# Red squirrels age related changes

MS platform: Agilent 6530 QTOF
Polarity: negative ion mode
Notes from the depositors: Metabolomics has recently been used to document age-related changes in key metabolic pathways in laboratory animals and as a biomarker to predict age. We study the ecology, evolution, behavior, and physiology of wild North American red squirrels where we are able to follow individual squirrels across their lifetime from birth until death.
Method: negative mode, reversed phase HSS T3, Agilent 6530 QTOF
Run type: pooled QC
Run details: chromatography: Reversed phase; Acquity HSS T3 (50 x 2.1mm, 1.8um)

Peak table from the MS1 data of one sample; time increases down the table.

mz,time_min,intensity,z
306.982,1.36,1.2e3,-
333.093,1.37,2.7e3,-
511.143,1.38,1.8e3,-
341.029,1.39,4.9e3,-
311.047,1.39,1.2e3,-
611.145,1.40,6.5e3,1
379.087,1.40,2.0e3,-
633.127,1.40,1.4e3,1
347.110,1.41,2.5e3,-
208.971,1.42,2.1e3,-
357.099,1.42,1.5e3,-
222.989,1.44,6.8e3,-
147.029,1.44,6.2e3,-
239.014,1.44,1.5e3,-
256.113,1.47,2.7e3,-
304.054,1.47,2.5e3,-
202.072,1.47,1.6e3,-
297.056,1.50,1.3e3,-
129.019,1.50,3.1e3,-
145.057,1.50,2.6e3,-
177.076,1.50,1.4e3,-
207.047,1.50,1.3e3,-
318.082,1.52,1.3e3,-
324.100,1.52,1.3e3,-
256.115,1.53,5.4e3,-
162.996,1.53,3.0e3,-
154.918,1.53,2.8e3,-
283.157,1.53,2.0e3,-
204.086,1.53,1.9e3,-
389.187,1.53,1.8e3,-
194.928,1.53,1.7e3,-
239.019,1.53,1.6e3,-
310.145,1.53,1.5e3,-
245.058,1.53,1.5e3,-
361.107,1.53,1.3e3,-
192.025,1.53,1.3e3,-
160.998,1.54,7.5e3,-
73.030,1.54,5.6e3,-
292.926,1.54,2.5e3,-
139.015,1.54,1.8e3,-
283.103,1.55,3.6e3,-
243.064,1.55,2.7e3,-
115.039,1.55,1.7e3,-
163.057,1.55,1.6e3,-
250.034,1.55,1.6e3,-
253.090,1.55,1.4e3,-
199.027,1.55,1.4e3,-
133.049,1.56,3.6e3,-
174.077,1.57,3.0e3,-
359.099,1.58,2.6e3,1
172.059,1.58,1.7e3,-
157.017,1.59,1.5e3,-
143.035,1.60,1.6e3,-
264.053,1.60,1.3e3,-
226.074,1.60,1.9e3,-
164.835,1.61,4.5e3,-
283.162,1.61,2.8e3,-
250.037,1.61,2.1e3,-
266.060,1.61,1.8e3,-
310.149,1.61,1.6e3,-
263.043,1.62,8.0e3,1
188.047,1.62,3.2e3,-
255.960,1.62,3.0e3,-
177.074,1.62,1.7e3,-
420.148,1.62,1.4e3,-
199.074,1.62,1.3e3,-
158.846,1.62,1.2e3,-
462.239,1.62,1.2e3,-
147.065,1.63,6.1e3,-
290.931,1.63,3.0e3,-
159.030,1.63,2.7e3,-
257.956,1.63,2.1e3,-
229.067,1.63,2.0e3,-
165.037,1.63,1.9e3,-
145.052,1.64,2.4e3,-
183.035,1.64,1.5e3,-
175.062,1.65,1.6e3,-
244.046,1.65,1.4e3,-
357.095,1.65,1.3e3,-
197.807,1.71,4.8e3,-
128.054,1.71,1.9e3,-
195.810,1.72,3.9e3,-
199.804,1.72,2.5e3,-
143.034,1.72,1.3e3,-
255.822,1.73,5.7e3,-
130.083,1.73,4.2e3,-
273.072,1.73,3.4e3,-
227.067,1.73,1.8e3,-
229.901,1.75,1.8e3,-
227.904,1.76,2.4e3,-
312.096,1.80,1.6e3,-
207.086,1.81,6.0e3,1
393.101,1.81,5.0e3,1
219.077,1.81,2.4e3,1
371.120,1.82,8.6e3,1
142.050,1.82,2.9e3,-
203.055,1.85,2.4e3,-
318.061,1.85,1.3e3,-
825.214,1.86,4.6e3,1
388.025,1.86,1.3e3,-
571.132,1.86,2.4e3,-
677.087,1.86,1.8e3,-
282.084,1.87,5.7e3,-
593.113,1.87,5.2e3,1
825.218,1.87,4.3e3,1
550.164,1.87,4.0e3,1
847.198,1.87,3.4e3,1
357.099,1.87,3.4e3,1
403.048,1.87,2.6e3,1
625.121,1.87,2.6e3,1
586.140,1.87,2.2e3,1
573.128,1.87,1.8e3,-
391.939,1.87,1.6e3,-
619.105,1.87,1.6e3,-
393.017,1.87,1.4e3,-
572.143,1.87,1.4e3,-
393.937,1.87,1.3e3,-
803.233,1.87,1.2e3,-
615.095,1.88,3.6e3,1
129.019,1.88,3.1e3,-
135.031,1.88,2.9e3,-
655.103,1.88,2.8e3,1
427.915,1.88,2.6e3,1
379.081,1.88,1.9e3,-
268.222,1.88,1.4e3,-
397.032,1.89,2.1e3,-
205.038,1.89,1.3e3,-
197.054,1.91,2.8e3,-
187.026,1.91,1.7e3,-
292.139,1.91,1.7e3,-
160.046,1.92,2.8e3,-
195.810,1.94,3.1e3,-
197.807,1.95,3.3e3,-
324.072,1.95,2.2e3,-
257.819,1.96,5.2e3,-
143.050,1.96,1.3e3,-
213.889,1.97,1.3e3,-
259.816,1.98,2.0e3,-
199.804,1.99,1.7e3,-
207.836,2.01,1.9e3,-
205.839,2.04,2.2e3,-
146.981,2.06,1.6e3,-
365.018,2.06,6.7e3,1
180.972,2.08,1.5e3,-
131.035,2.11,5.9e3,-
203.055,2.11,2.2e3,-
145.051,2.14,6.1e3,1
87.009,2.14,1.3e3,-
147.065,2.19,2.3e3,-
129.020,2.20,1.3e3,-
190.051,2.23,4.0e3,-
265.036,2.23,1.4e3,-
275.065,2.24,2.5e3,-
240.913,2.26,1.3e3,-
190.928,2.27,1.5e3,-
185.042,2.28,1.5e3,-
117.055,2.29,6.1e3,1
227.997,2.32,1.5e3,-
172.999,2.33,2.3e3,-
183.027,2.35,4.8e3,-
234.984,2.35,1.3e3,-
283.069,2.36,1.6e3,-
178.977,2.40,1.7e3,-
140.985,2.43,2.2e3,-
277.086,2.43,1.4e3,-
174.956,2.44,4.4e3,-
232.976,2.47,7.6e3,1
197.022,2.47,1.4e3,-
216.981,2.49,7.2e3,1
215.033,2.49,4.0e3,-
293.055,2.49,3.2e3,-
289.943,2.49,2.7e3,-
291.942,2.49,1.7e3,-
275.053,2.49,1.7e3,-
295.051,2.49,1.5e3,-
290.017,2.49,1.3e3,-
365.019,2.50,2.3e3,-
129.020,2.50,1.7e3,-
290.013,2.50,1.3e3,-
203.004,2.50,1.3e3,-
233.061,2.51,2.7e3,-
224.027,2.51,2.1e3,-
260.059,2.51,3.0e3,-
300.046,2.51,2.2e3,-
284.018,2.51,2.1e3,-
294.033,2.52,2.1e3,-
284.014,2.53,1.6e3,-
245.112,2.54,1.6e3,-
147.046,2.55,2.4e3,-
222.030,2.56,6.2e3,-
413.103,2.56,1.7e3,-
351.132,2.56,8.1e3,1
246.944,2.56,3.0e3,-
200.047,2.56,1.8e3,-
190.111,2.56,1.2e3,-
109.029,2.57,5.8e3,-
376.047,2.57,4.6e3,-
419.118,2.57,1.9e3,-
294.030,2.58,2.5e3,-
59.014,2.59,1.2e3,-
256.973,2.62,3.5e3,-
144.066,2.63,8.0e3,-
197.807,2.63,2.9e3,-
195.811,2.63,2.1e3,-
199.804,2.63,1.4e3,-
131.035,2.68,7.9e3,1
259.816,2.68,1.5e3,-
257.819,2.69,4.1e3,-
190.928,2.69,1.6e3,-
164.941,2.71,1.8e3,-
255.822,2.72,4.2e3,-
179.052,2.76,2.4e3,-
164.937,2.78,1.7e3,-
313.057,2.79,2.0e3,-
171.066,2.81,1.4e3,-
207.836,2.82,2.0e3,-
287.088,2.83,4.6e3,1
277.060,2.83,2.8e3,1
241.082,2.83,1.6e3,-
236.096,2.84,7.4e3,1
162.839,2.85,7.6e3,1
164.941,2.85,1.7e3,-
102.956,2.87,1.3e3,-
291.016,2.88,1.8e3,-
309.108,2.88,1.7e3,-
223.028,2.89,1.5e3,-
87.045,2.89,1.4e3,-
160.842,2.91,8.5e3,-
164.836,2.91,2.7e3,-
233.011,2.92,2.4e3,-
179.055,2.92,2.0e3,-
73.030,2.94,1.8e3,-
178.977,2.98,2.0e3,-
164.938,2.98,1.5e3,-
180.972,2.98,1.5e3,-
145.051,2.99,2.4e3,-
161.081,3.01,7.5e3,1
233.014,3.01,2.5e3,-
207.930,3.01,1.3e3,-
156.066,3.04,3.3e3,-
59.015,3.06,1.5e3,-
241.918,3.08,1.3e3,-
185.043,3.09,3.8e3,-
87.046,3.10,1.6e3,-
246.997,3.11,2.7e3,-
313.077,3.11,1.2e3,-
174.982,3.12,5.9e3,-
240.978,3.12,2.5e3,-
230.950,3.12,1.8e3,-
483.075,3.16,1.8e3,-
205.839,3.18,2.4e3,-
149.024,3.21,1.6e3,-
180.015,3.25,1.9e3,-
191.019,3.25,1.5e3,-
174.956,3.26,4.7e3,-
164.933,3.26,1.3e3,-
246.992,3.26,3.0e3,-
117.056,3.28,3.8e3,-
217.004,3.31,3.2e3,-
313.090,3.34,2.4e3,-
180.973,3.35,1.4e3,-
254.080,3.37,4.8e3,1
276.062,3.37,2.7e3,-
437.214,3.37,1.8e3,-
286.091,3.38,4.5e3,-
161.046,3.40,2.1e3,-
164.932,3.41,1.4e3,-
215.033,3.42,1.3e3,-
213.007,3.43,1.4e3,-
176.038,3.45,3.3e3,1
174.956,3.46,4.7e3,-
216.981,3.48,1.7e3,-
217.016,3.48,1.6e3,-
194.046,3.50,2.5e3,-
190.927,3.51,1.6e3,-
165.032,3.52,1.5e3,-
185.043,3.56,5.1e3,-
242.939,3.57,1.7e3,-
175.013,3.58,3.3e3,-
257.100,3.58,2.0e3,-
343.068,3.59,2.3e3,-
71.051,3.59,1.8e3,-
483.078,3.61,3.2e3,1
213.034,3.61,2.2e3,-
285.095,3.61,1.3e3,-
217.020,3.61,2.4e3,-
197.042,3.61,1.8e3,-
345.121,3.61,1.3e3,-
253.119,3.62,7.5e3,1
343.125,3.62,3.2e3,-
289.095,3.62,1.6e3,-
203.010,3.62,1.4e3,-
330.952,3.62,1.2e3,-
444.115,3.63,7.0e3,-
274.044,3.64,3.8e3,-
189.076,3.66,3.7e3,-
303.071,3.66,1.8e3,-
301.065,3.66,1.8e3,-
116.051,3.66,1.7e3,-
264.045,3.66,1.4e3,-
299.071,3.66,4.6e3,-
371.123,3.66,4.3e3,1
868.265,3.66,2.0e3,1
395.109,3.66,1.6e3,-
497.069,3.66,1.5e3,-
263.038,3.67,8.1e3,-
191.020,3.67,2.9e3,1
655.225,3.67,2.9e3,1
249.087,3.67,2.4e3,1
167.032,3.67,2.3e3,-
393.106,3.67,1.5e3,-
665.183,3.67,1.3e3,1
411.164,3.68,6.4e3,1
841.307,3.68,3.1e3,1
400.125,3.68,3.1e3,-
243.050,3.68,2.5e3,-
870.259,3.68,2.4e3,1
497.138,3.68,2.3e3,1
433.147,3.68,2.1e3,1
649.210,3.68,2.0e3,1
700.150,3.68,1.3e3,1
499.066,3.68,1.3e3,-
839.311,3.69,2.8e3,1
491.122,3.69,2.0e3,1
523.141,3.69,1.2e3,-
61.989,3.69,1.2e3,-
204.213,3.69,1.2e3,-
322.005,3.70,5.1e3,-
262.044,3.70,2.4e3,-
487.112,3.70,2.2e3,-
489.109,3.70,2.0e3,-
434.210,3.70,1.2e3,-
333.041,3.71,2.3e3,-
247.027,3.71,1.4e3,-
288.061,3.71,1.3e3,-
253.061,3.72,3.3e3,-
339.059,3.72,2.1e3,-
328.955,3.72,1.7e3,-
329.027,3.72,1.3e3,-
382.101,3.74,2.5e3,-
215.034,3.75,2.8e3,-
175.061,3.75,1.6e3,-
375.181,3.76,1.3e3,-
258.045,3.80,1.3e3,-
164.934,3.81,1.4e3,-
217.027,3.88,1.6e3,-
190.928,3.90,1.6e3,-
430.138,3.90,1.4e3,-
383.118,3.91,1.2e3,-
249.037,3.91,5.1e3,1
281.100,3.91,2.0e3,-
400.162,3.92,3.4e3,1
239.009,3.92,2.4e3,-
121.029,3.92,1.6e3,-
264.110,3.94,3.5e3,-
473.191,3.94,1.5e3,-
422.113,3.96,3.2e3,1
489.099,3.96,1.5e3,-
504.173,3.96,1.3e3,-
247.028,3.97,1.9e3,-
131.071,3.97,1.4e3,-
175.021,3.97,1.4e3,-
198.988,3.98,1.4e3,-
365.006,4.01,1.5e3,-
164.836,4.01,2.8e3,-
355.067,4.06,2.6e3,1
365.003,4.06,1.5e3,-
255.821,4.07,5.5e3,-
195.810,4.07,1.4e3,-
175.024,4.08,2.5e3,-
109.029,4.08,1.4e3,-
321.039,4.09,4.0e3,1
375.031,4.09,3.7e3,1
369.014,4.09,3.4e3,-
445.904,4.09,3.3e3,1
901.162,4.09,3.2e3,1
615.094,4.09,2.8e3,1
261.007,4.09,2.8e3,-
374.958,4.09,2.7e3,1
624.043,4.09,1.2e3,-
609.078,4.10,2.3e3,1
345.019,4.10,1.7e3,-
197.807,4.10,1.6e3,-
413.921,4.10,1.3e3,-
343.020,4.11,5.4e3,-
308.050,4.11,3.9e3,1
651.070,4.11,1.4e3,1
384.988,4.11,1.3e3,-
257.819,4.12,5.2e3,-
383.029,4.12,2.2e3,-
259.816,4.12,1.8e3,-
137.024,4.16,2.7e3,-
190.054,4.17,7.1e3,-
191.054,4.17,1.4e3,-
186.055,4.19,2.1e3,1
245.128,4.21,1.9e3,-
164.930,4.23,1.5e3,-
247.028,4.27,7.3e3,1
131.072,4.28,1.5e3,-
327.014,4.29,1.6e3,-
